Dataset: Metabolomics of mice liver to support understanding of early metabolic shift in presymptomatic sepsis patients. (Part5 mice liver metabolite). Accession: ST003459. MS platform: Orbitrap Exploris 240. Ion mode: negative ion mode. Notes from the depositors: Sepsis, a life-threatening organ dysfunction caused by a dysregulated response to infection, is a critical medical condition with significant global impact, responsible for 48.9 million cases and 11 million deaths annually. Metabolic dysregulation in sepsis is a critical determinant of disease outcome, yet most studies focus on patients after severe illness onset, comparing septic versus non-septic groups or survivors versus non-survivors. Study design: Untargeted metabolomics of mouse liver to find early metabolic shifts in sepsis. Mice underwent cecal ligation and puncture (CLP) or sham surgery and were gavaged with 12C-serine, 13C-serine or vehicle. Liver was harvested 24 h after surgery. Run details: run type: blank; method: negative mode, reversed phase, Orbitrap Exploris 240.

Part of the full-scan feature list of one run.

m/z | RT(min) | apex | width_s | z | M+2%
133.907 | 0.04 | 4.8e4 | 3 | - | -
193.857 | 0.08 | 3.3e4 | 11 | - | -
259.816 | 0.09 | 2.4e4 | 11 | - | -
155.866 | 0.09 | 2.3e4 | 6 | - | -
195.811 | 0.11 | 1.1e5 | 9 | - | -
157.899 | 0.11 | 9.1e4 | 15 | - | -
328.894 | 0.11 | 5.6e4 | 9 | - | -
255.822 | 0.11 | 5.5e4 | 11 | - | -
199.805 | 0.11 | 5.4e4 | 11 | - | -
257.819 | 0.11 | 5.4e4 | 11 | - | -
159.897 | 0.11 | 5.4e4 | 13 | - | -
267.848 | 0.11 | 2.8e4 | 14 | - | -
177.845 | 0.12 | 3.0e4 | 12 | - | -
169.925 | 0.13 | 8.5e4 | 16 | - | -
342.832 | 0.13 | 4.6e4 | 12 | - | -
178.982 | 0.13 | 3.9e4 | 7 | - | -
228.846 | 0.15 | 7.0e4 | 12 | - | -
184.957 | 0.15 | 6.5e4 | 21 | - | -
122.894 | 0.15 | 6.0e4 | 11 | - | -
171.879 | 0.15 | 4.9e4 | 12 | - | -
179.842 | 0.15 | 2.7e4 | 11 | - | -
466.817 | 0.16 | 4.1e4 | 18 | - | -
346.827 | 0.16 | 3.8e4 | 11 | - | -
173.876 | 0.16 | 3.4e4 | 10 | - | -
102.934 | 0.17 | 4.8e4 | 5 | - | -
213.873 | 0.18 | 8.6e4 | 11 | - | -
219.951 | 0.18 | 4.8e4 | 14 | - | -
210.880 | 0.18 | 3.9e4 | 11 | - | -
148.879 | 0.20 | 7.9e4 | 14 | - | -
143.884 | 0.20 | 7.5e4 | 12 | - | -
165.844 | 0.20 | 6.2e4 | 13 | - | -
157.863 | 0.20 | 4.4e4 | 11 | - | -
230.843 | 0.20 | 4.2e4 | 11 | - | -
248.904 | 0.21 | 8.2e4 | 9 | - | -
293.885 | 0.21 | 3.7e4 | 9 | - | -
186.934 | 0.21 | 2.3e4 | 22 | - | -
238.875 | 0.22 | 8.8e4 | 12 | - | -
123.878 | 0.22 | 8.6e4 | 11 | - | -
252.916 | 0.22 | 6.8e4 | 11 | - | -
242.887 | 0.22 | 6.6e4 | 10 | - | -
234.924 | 0.22 | 6.5e4 | 11 | - | -
147.935 | 0.22 | 3.3e4 | 11 | - | -
228.897 | 0.22 | 2.8e4 | 8 | - | -
106.944 | 0.22 | 2.7e4 | 20 | - | -
383.852 | 0.22 | 2.7e4 | 11 | - | -
208.934 | 0.22 | 2.6e4 | 6 | - | -
91.912 | 0.23 | 1.1e5 | 12 | - | -
87.925 | 0.23 | 4.8e4 | 54 | - | -
224.921 | 0.23 | 2.9e4 | 8 | - | -
543.803 | 0.23 | 2.9e4 | 8 | - | -
171.941 | 0.23 | 2.6e4 | 31 | - | -
107.907 | 0.23 | 2.6e4 | 14 | - | -
89.941 | 0.23 | 2.5e4 | 13 | - | -
150.983 | 0.24 | 7.5e4 | 28 | - | -
646.686 | 0.24 | 4.9e4 | 13 | - | -
93.909 | 0.24 | 4.1e4 | 11 | - | -
131.952 | 0.24 | 3.8e4 | 19 | - | -
301.885 | 0.24 | 3.3e4 | 13 | - | -
467.789 | 0.24 | 2.9e4 | 23 | - | -
455.758 | 0.25 | 3.6e4 | 16 | - | -
673.705 | 0.25 | 2.5e4 | 16 | - | -
148.943 | 0.25 | 2.4e4 | 12 | - | -
276.874 | 0.25 | 2.3e4 | 11 | - | -
451.808 | 0.25 | 2.2e4 | 15 | - | -
512.794 | 0.27 | 6.6e4 | 13 | - | -
509.797 | 0.27 | 5.3e4 | 9 | - | -
420.790 | 0.27 | 4.6e4 | 11 | - | -
525.808 | 0.27 | 4.3e4 | 11 | - | -
462.796 | 0.27 | 4.2e4 | 30 | - | -
318.868 | 0.27 | 2.8e4 | 13 | - | -
153.950 | 0.27 | 2.5e4 | 24 | - | -
453.786 | 0.28 | 9.5e4 | 28 | - | -
654.720 | 0.28 | 7.8e4 | 8 | 1 | -
210.884 | 0.28 | 7.3e4 | 17 | - | -
232.931 | 0.28 | 7.0e4 | 22 | - | -
117.936 | 0.28 | 6.3e4 | 12 | - | -
209.927 | 0.28 | 3.9e4 | 21 | - | -
464.796 | 0.28 | 3.4e4 | 35 | - | -
302.874 | 0.28 | 3.4e4 | 13 | - | -
539.787 | 0.28 | 3.2e4 | 7 | - | -
421.796 | 0.28 | 2.7e4 | 6 | - | -
609.722 | 0.28 | 2.7e4 | 10 | - | -
119.932 | 0.28 | 2.6e4 | 15 | - | -
654.645 | 0.28 | 2.3e4 | 6 | - | -
188.941 | 0.29 | 6.9e4 | 13 | - | -
566.721 | 0.29 | 4.8e4 | 4 | - | -
161.926 | 0.29 | 4.5e4 | 55 | - | -
229.937 | 0.29 | 4.4e4 | 13 | - | -
492.794 | 0.29 | 3.7e4 | 20 | - | -
157.931 | 0.29 | 3.6e4 | 14 | - | -
162.934 | 0.29 | 3.4e4 | 20 | - | -
599.717 | 0.29 | 3.1e4 | 16 | - | -
449.792 | 0.29 | 3.0e4 | 6 | - | -
175.942 | 0.29 | 2.9e4 | 41 | - | -
264.874 | 0.29 | 2.7e4 | 8 | - | -
322.880 | 0.29 | 2.5e4 | 6 | - | -
101.952 | 0.29 | 2.5e4 | 8 | - | -
610.723 | 0.29 | 2.3e4 | 9 | - | -
361.857 | 0.29 | 2.2e4 | 20 | - | -
611.717 | 0.30 | 1.0e5 | 8 | 1 | 22
362.875 | 0.30 | 1.0e5 | 8 | 1 | -
200.933 | 0.30 | 9.4e4 | 35 | - | -
188.933 | 0.30 | 8.7e4 | 11 | - | -
145.941 | 0.30 | 8.5e4 | 17 | - | -
148.919 | 0.30 | 8.0e4 | 18 | - | -
554.720 | 0.30 | 7.8e4 | 8 | 1 | 64
138.907 | 0.30 | 7.6e4 | 11 | - | -
330.887 | 0.30 | 7.1e4 | 11 | - | -
138.860 | 0.30 | 6.9e4 | 18 | - | -
334.864 | 0.30 | 6.8e4 | 8 | - | -
100.953 | 0.30 | 6.8e4 | 8 | - | -
316.870 | 0.30 | 6.1e4 | 5 | 1 | -
270.866 | 0.30 | 5.9e4 | 10 | - | -
207.919 | 0.30 | 5.7e4 | 16 | - | -
147.939 | 0.30 | 5.5e4 | 8 | - | -
142.947 | 0.30 | 5.4e4 | 35 | - | -
562.728 | 0.30 | 5.4e4 | 11 | - | -
100.904 | 0.30 | 5.3e4 | 8 | - | -
321.872 | 0.30 | 5.2e4 | 11 | - | -
163.929 | 0.30 | 5.2e4 | 9 | - | -
203.906 | 0.30 | 5.0e4 | 11 | - | -
104.929 | 0.30 | 4.8e4 | 74 | - | -
305.870 | 0.30 | 4.7e4 | 11 | - | -
340.854 | 0.30 | 4.6e4 | 9 | - | -
339.838 | 0.30 | 4.3e4 | 16 | - | -
285.909 | 0.30 | 4.3e4 | 23 | - | -
343.870 | 0.30 | 4.1e4 | 12 | - | -
185.947 | 0.30 | 3.4e4 | 10 | - | -
306.868 | 0.30 | 3.1e4 | 9 | - | -
324.835 | 0.30 | 3.0e4 | 6 | - | -
294.869 | 0.30 | 2.9e4 | 11 | - | -
108.936 | 0.30 | 2.9e4 | 30 | - | -
513.794 | 0.30 | 2.8e4 | 8 | - | -
235.910 | 0.30 | 2.7e4 | 13 | - | -
321.841 | 0.30 | 2.7e4 | 6 | - | -
196.805 | 0.30 | 2.6e4 | 4 | - | -
159.916 | 0.30 | 2.5e4 | 8 | - | -
164.929 | 0.30 | 2.3e4 | 13 | - | -
310.864 | 0.30 | 2.3e4 | 8 | - | -
558.717 | 0.30 | 2.3e4 | 11 | - | -
128.878 | 0.31 | 8.6e4 | 19 | - | -
121.913 | 0.31 | 8.6e4 | 11 | - | -
262.858 | 0.31 | 8.5e4 | 7 | - | -
498.785 | 0.31 | 8.4e4 | 21 | - | -
482.790 | 0.31 | 8.2e4 | 10 | 1 | 66
335.862 | 0.31 | 7.9e4 | 7 | - | -
298.835 | 0.31 | 7.9e4 | 7 | - | -
408.789 | 0.31 | 6.8e4 | 8 | - | -
334.880 | 0.31 | 6.3e4 | 12 | - | -
92.920 | 0.31 | 6.2e4 | 7 | - | -
263.866 | 0.31 | 6.1e4 | 16 | - | -
212.882 | 0.31 | 5.6e4 | 24 | - | -
252.830 | 0.31 | 5.2e4 | 7 | - | -
342.871 | 0.31 | 4.8e4 | 16 | - | -
215.926 | 0.31 | 4.6e4 | 31 | - | -
172.938 | 0.31 | 4.6e4 | 31 | - | -
280.869 | 0.31 | 4.1e4 | 9 | - | -
169.945 | 0.31 | 3.8e4 | 32 | - | -
292.869 | 0.31 | 3.6e4 | 8 | - | -
447.815 | 0.31 | 3.4e4 | 11 | - | -
142.897 | 0.31 | 3.2e4 | 14 | - | -
486.786 | 0.31 | 3.0e4 | 8 | - | -
451.791 | 0.31 | 2.7e4 | 9 | - | -
708.657 | 0.31 | 2.6e4 | 8 | - | -
404.846 | 0.31 | 2.5e4 | 11 | - | -
178.904 | 0.31 | 2.4e4 | 13 | - | -
552.724 | 0.31 | 2.3e4 | 8 | - | -
660.709 | 0.32 | 4.4e4 | 9 | - | -
387.794 | 0.32 | 4.3e4 | 19 | - | -
123.911 | 0.32 | 3.4e4 | 11 | - | -
564.726 | 0.32 | 3.0e4 | 14 | - | -
328.827 | 0.34 | 5.9e4 | 11 | - | -
161.885 | 0.34 | 3.5e4 | 18 | - | -
476.818 | 0.34 | 3.2e4 | 15 | - | -
182.897 | 0.35 | 1.1e5 | 17 | - | -
234.761 | 0.35 | 8.0e4 | 18 | - | -
153.900 | 0.35 | 5.0e4 | 11 | - | -
316.801 | 0.35 | 4.3e4 | 13 | - | -
459.799 | 0.35 | 4.2e4 | 30 | - | -
193.877 | 0.35 | 4.2e4 | 11 | - | -
349.837 | 0.35 | 4.0e4 | 8 | - | -
149.887 | 0.35 | 3.4e4 | 19 | - | -
255.770 | 0.35 | 3.3e4 | 15 | - | -
406.768 | 0.35 | 3.2e4 | 12 | - | -
174.865 | 0.35 | 2.5e4 | 18 | - | -
325.833 | 0.35 | 2.5e4 | 9 | - | -
318.799 | 0.35 | 2.4e4 | 18 | - | -
230.766 | 0.36 | 6.9e4 | 18 | - | -
178.880 | 0.36 | 6.5e4 | 29 | - | -
197.890 | 0.36 | 5.7e4 | 19 | - | -
98.957 | 0.36 | 3.0e4 | 30 | - | -
232.764 | 0.37 | 1.0e5 | 18 | - | -
236.759 | 0.37 | 3.5e4 | 12 | - | -
460.798 | 0.37 | 3.0e4 | 26 | - | -
126.952 | 0.37 | 3.0e4 | 34 | - | -
199.936 | 0.38 | 7.4e4 | 35 | - | -
414.801 | 0.38 | 2.8e4 | 17 | - | -
159.887 | 0.40 | 4.7e4 | 16 | - | -
424.805 | 0.40 | 2.9e4 | 25 | - | -
336.835 | 0.41 | 5.7e4 | 22 | - | -
260.838 | 0.41 | 3.4e4 | 27 | - | -
418.796 | 0.42 | 4.7e4 | 12 | - | -
180.879 | 0.43 | 3.4e4 | 24 | - | -
188.908 | 0.45 | 2.8e4 | 38 | - | -
313.869 | 0.45 | 2.5e4 | 24 | - | -
332.843 | 0.45 | 2.4e4 | 19 | - | -
152.951 | 0.45 | 2.4e4 | 37 | - | -
168.946 | 0.47 | 3.6e4 | 31 | - | -
543.803 | 0.53 | 3.4e4 | 24 | - | -
101.934 | 0.53 | 2.2e4 | 7 | - | -
289.935 | 0.56 | 2.6e4 | 19 | - | -
315.864 | 0.58 | 1.0e5 | 49 | - | -
102.934 | 0.60 | 7.7e4 | 4 | - | -
103.920 | 0.61 | 5.3e4 | 45 | - | -
287.869 | 0.63 | 2.4e4 | 34 | - | -
383.851 | 0.65 | 2.5e4 | 37 | - | -
217.871 | 0.73 | 2.4e4 | 38 | - | -
216.870 | 0.78 | 3.4e4 | 24 | - | -
224.921 | 0.78 | 3.4e4 | 24 | - | -
102.934 | 0.86 | 8.2e4 | 14 | - | -
158.893 | 0.86 | 2.3e4 | 62 | - | -
252.916 | 0.87 | 7.9e4 | 40 | - | -
303.913 | 0.87 | 7.5e4 | 35 | - | -
455.786 | 0.92 | 3.9e4 | 46 | - | -
141.913 | 0.93 | 5.0e4 | 43 | - | -
205.936 | 0.95 | 6.2e4 | 55 | - | -
469.781 | 0.96 | 3.3e4 | 14 | - | -
208.934 | 0.96 | 3.2e4 | 53 | - | -
293.885 | 0.97 | 8.1e4 | 30 | - | -
295.882 | 0.97 | 2.4e4 | 37 | - | -
246.965 | 0.98 | 5.1e4 | 22 | - | -
159.894 | 0.98 | 3.4e4 | 40 | - | -
164.895 | 0.98 | 2.9e4 | 31 | - | -
248.904 | 1.01 | 9.2e4 | 44 | - | -
304.915 | 1.01 | 8.4e4 | 2 | - | -
466.817 | 1.01 | 6.1e4 | 4 | - | -
437.814 | 1.01 | 5.0e4 | 4 | - | -
365.884 | 1.01 | 4.5e4 | 3 | - | -
310.857 | 1.01 | 3.5e4 | 2 | - | -
178.949 | 1.01 | 3.4e4 | 2 | - | -
136.872 | 1.01 | 3.1e4 | 7 | - | -
322.886 | 1.01 | 3.1e4 | 3 | - | -
482.812 | 1.01 | 2.8e4 | 4 | - | -
149.937 | 1.01 | 2.8e4 | 5 | - | -
468.817 | 1.01 | 2.5e4 | 4 | - | -
134.875 | 1.01 | 2.4e4 | 4 | - | -
275.919 | 1.02 | 9.0e4 | 30 | - | -
172.830 | 1.03 | 5.1e4 | 11 | - | -
533.774 | 1.07 | 2.7e4 | 3 | - | -
234.762 | 1.09 | 5.3e4 | 5 | - | -
217.851 | 1.09 | 3.3e4 | 8 | - | -
217.902 | 1.09 | 2.3e4 | 8 | - | -
314.736 | 1.11 | 9.6e4 | 4 | - | -
102.934 | 1.11 | 9.2e4 | 25 | - | -
206.840 | 1.11 | 9.2e4 | 4 | - | -
167.841 | 1.11 | 8.9e4 | 2 | - | -
208.837 | 1.11 | 8.9e4 | 4 | - | -
312.739 | 1.11 | 8.7e4 | 2 | - | -
157.863 | 1.11 | 8.7e4 | 9 | - | -
158.847 | 1.11 | 5.8e4 | 3 | - | -
141.868 | 1.11 | 5.8e4 | 8 | - | -
159.860 | 1.11 | 5.7e4 | 8 | - | -
173.876 | 1.11 | 5.7e4 | 7 | - | -
166.833 | 1.11 | 4.9e4 | 4 | - | -
184.856 | 1.11 | 4.2e4 | 4 | - | -
203.087 | 1.11 | 4.1e4 | 4 | - | -
200.851 | 1.11 | 4.0e4 | 5 | - | -
201.071 | 1.11 | 3.9e4 | 10 | - | -
185.845 | 1.11 | 3.8e4 | 4 | - | -
322.767 | 1.11 | 3.6e4 | 4 | - | -
222.830 | 1.11 | 3.3e4 | 5 | - | -
232.840 | 1.11 | 2.9e4 | 4 | - | -
324.765 | 1.11 | 2.9e4 | 4 | - | -
283.856 | 1.12 | 8.3e4 | 9 | - | -
265.851 | 1.12 | 6.7e4 | 6 | - | -
232.764 | 1.12 | 5.7e4 | 4 | - | -
285.853 | 1.12 | 5.2e4 | 8 | - | -
316.801 | 1.12 | 4.1e4 | 4 | - | -
183.848 | 1.12 | 4.0e4 | 7 | - | -
143.865 | 1.12 | 4.0e4 | 5 | - | -
223.840 | 1.12 | 3.9e4 | 8 | - | -
185.875 | 1.12 | 3.6e4 | 5 | - | -
203.074 | 1.12 | 2.9e4 | 4 | - | -
230.766 | 1.12 | 2.9e4 | 7 | - | -
224.827 | 1.12 | 2.8e4 | 4 | - | -
186.853 | 1.12 | 2.6e4 | 4 | - | -
318.798 | 1.12 | 2.4e4 | 4 | - | -
259.817 | 1.13 | 9.8e4 | 4 | - | -
171.879 | 1.13 | 8.6e4 | 8 | - | -
249.789 | 1.13 | 8.3e4 | 2 | - | -
176.817 | 1.13 | 7.3e4 | 6 | - | -
168.836 | 1.13 | 5.8e4 | 15 | - | -
191.867 | 1.13 | 5.5e4 | 7 | - | -
267.848 | 1.13 | 5.0e4 | 7 | - | -
253.784 | 1.13 | 4.6e4 | 2 | - | -
255.861 | 1.13 | 3.8e4 | 13 | - | -
242.852 | 1.13 | 2.4e4 | 13 | - | -
261.816 | 1.14 | 7.6e4 | 3 | - | -
416.797 | 1.14 | 4.0e4 | 7 | - | -
151.897 | 1.15 | 5.1e4 | 17 | - | -
142.947 | 1.15 | 3.0e4 | 23 | - | -
210.879 | 1.17 | 6.9e4 | 15 | - | -
224.921 | 1.18 | 8.6e4 | 4 | - | -
187.861 | 1.18 | 7.9e4 | 5 | - | -
232.859 | 1.18 | 7.8e4 | 4 | - | -
244.884 | 1.18 | 7.8e4 | 4 | - | -
106.944 | 1.18 | 6.7e4 | 4 | - | -
214.893 | 1.18 | 6.1e4 | 4 | - | -
234.856 | 1.18 | 6.0e4 | 3 | - | -
215.926 | 1.18 | 5.4e4 | 5 | - | -
673.706 | 1.18 | 4.8e4 | 3 | - | -
189.858 | 1.18 | 4.7e4 | 3 | - | -
153.900 | 1.18 | 4.5e4 | 4 | - | -
207.919 | 1.18 | 4.3e4 | 5 | - | -
124.891 | 1.18 | 4.2e4 | 4 | - | -
159.887 | 1.18 | 4.1e4 | 3 | - | -
161.885 | 1.18 | 3.1e4 | 3 | - | -
528.783 | 1.18 | 2.3e4 | 4 | 1 | -
152.905 | 1.18 | 2.3e4 | 5 | - | -
169.907 | 1.19 | 7.5e4 | 190 | - | -
103.920 | 1.19 | 6.7e4 | 50 | - | -
195.907 | 1.19 | 5.0e4 | 18 | - | -
119.908 | 1.19 | 4.4e4 | 13 | - | -
88.933 | 1.19 | 4.2e4 | 7 | - | -
132.923 | 1.19 | 3.5e4 | 3 | - | -
101.934 | 1.19 | 3.0e4 | 8 | - | -
162.934 | 1.19 | 3.0e4 | 12 | - | -
158.939 | 1.21 | 2.2e4 | 13 | - | -
85.947 | 1.23 | 5.4e4 | 15 | - | -
469.782 | 1.28 | 3.2e4 | 10 | - | -
155.910 | 1.29 | 6.9e4 | 174 | - | -
657.716 | 1.29 | 3.7e4 | 14 | - | -
217.871 | 1.29 | 2.4e4 | 10 | - | -
462.797 | 1.33 | 2.6e4 | 22 | - | -
102.934 | 1.36 | 8.5e4 | 58 | - | -
126.905 | 1.36 | 3.2e4 | 32 | - | -
145.941 | 1.37 | 5.5e4 | 54 | - | -
98.907 | 1.38 | 8.5e4 | 5 | - | -
210.885 | 1.38 | 8.3e4 | 5 | - | -
326.830 | 1.38 | 7.1e4 | 9 | 1 | -
159.869 | 1.38 | 6.6e4 | 9 | - | -
92.920 | 1.38 | 4.9e4 | 5 | - | -
138.860 | 1.38 | 4.3e4 | 5 | - | -
193.877 | 1.38 | 4.2e4 | 5 | - | -
308.864 | 1.38 | 4.2e4 | 6 | - | -
209.927 | 1.38 | 4.1e4 | 4 | - | -
334.864 | 1.38 | 3.2e4 | 8 | - | -
214.879 | 1.38 | 2.7e4 | 6 | - | -
159.916 | 1.38 | 2.5e4 | 6 | - | -
180.879 | 1.38 | 2.4e4 | 8 | - | -
143.952 | 1.38 | 2.4e4 | 7 | - | -
234.762 | 1.38 | 2.4e4 | 10 | - | -
344.866 | 1.39 | 1.1e5 | 15 | 1 | -
256.955 | 1.39 | 9.4e4 | 5 | - | -
128.878 | 1.39 | 9.4e4 | 5 | - | -
187.861 | 1.39 | 8.1e4 | 5 | - | -
349.868 | 1.39 | 7.6e4 | 5 | - | -
257.914 | 1.39 | 7.5e4 | 18 | - | -
164.836 | 1.39 | 7.4e4 | 5 | - | -
183.848 | 1.39 | 7.3e4 | 5 | - | -
138.907 | 1.39 | 6.9e4 | 5 | - | -
212.882 | 1.39 | 6.5e4 | 5 | - | -
238.858 | 1.39 | 5.8e4 | 4 | - | -
189.858 | 1.39 | 5.4e4 | 5 | - | -
153.900 | 1.39 | 5.4e4 | 5 | - | -
200.933 | 1.39 | 5.3e4 | 32 | - | -
197.890 | 1.39 | 5.3e4 | 5 | - | -
248.887 | 1.39 | 5.1e4 | 5 | - | -
339.838 | 1.39 | 5.0e4 | 4 | - | -
163.929 | 1.39 | 4.9e4 | 3 | - | -
185.845 | 1.39 | 4.5e4 | 6 | - | -
258.916 | 1.39 | 4.3e4 | 5 | - | -
149.887 | 1.39 | 3.8e4 | 6 | - | -
315.085 | 1.39 | 3.6e4 | 3 | - | -
207.919 | 1.39 | 3.5e4 | 5 | - | -
210.950 | 1.39 | 3.2e4 | 6 | - | -
240.855 | 1.39 | 3.0e4 | 5 | - | -
152.979 | 1.39 | 3.0e4 | 13 | - | -
136.872 | 1.39 | 2.8e4 | 6 | - | -
204.897 | 1.39 | 2.7e4 | 3 | - | -
277.877 | 1.39 | 2.2e4 | 12 | - | -
228.960 | 1.40 | 4.2e4 | 5 | - | -
232.764 | 1.40 | 3.3e4 | 7 | - | -
203.906 | 1.40 | 2.7e4 | 5 | - | -
100.905 | 1.40 | 2.7e4 | 8 | - | -
174.829 | 1.40 | 2.5e4 | 4 | - | -
237.924 | 1.41 | 5.4e4 | 3 | - | -
254.976 | 1.42 | 2.6e4 | 3 | - | -
230.766 | 1.42 | 2.3e4 | 6 | - | -
343.995 | 1.43 | 6.1e4 | 26 | - | -
215.905 | 1.46 | 2.7e4 | 9 | - | -
234.856 | 1.46 | 2.3e4 | 9 | - | -
255.861 | 1.50 | 3.3e4 | 8 | - | -
208.935 | 1.52 | 2.7e4 | 26 | - | -
119.908 | 1.53 | 8.9e4 | 4 | - | -
220.909 | 1.53 | 7.6e4 | 158 | - | -
101.934 | 1.53 | 5.2e4 | 3 | - | -
130.936 | 1.53 | 4.6e4 | 3 | - | -
267.887 | 1.53 | 4.3e4 | 154 | - | -
115.921 | 1.53 | 3.7e4 | 5 | - | -
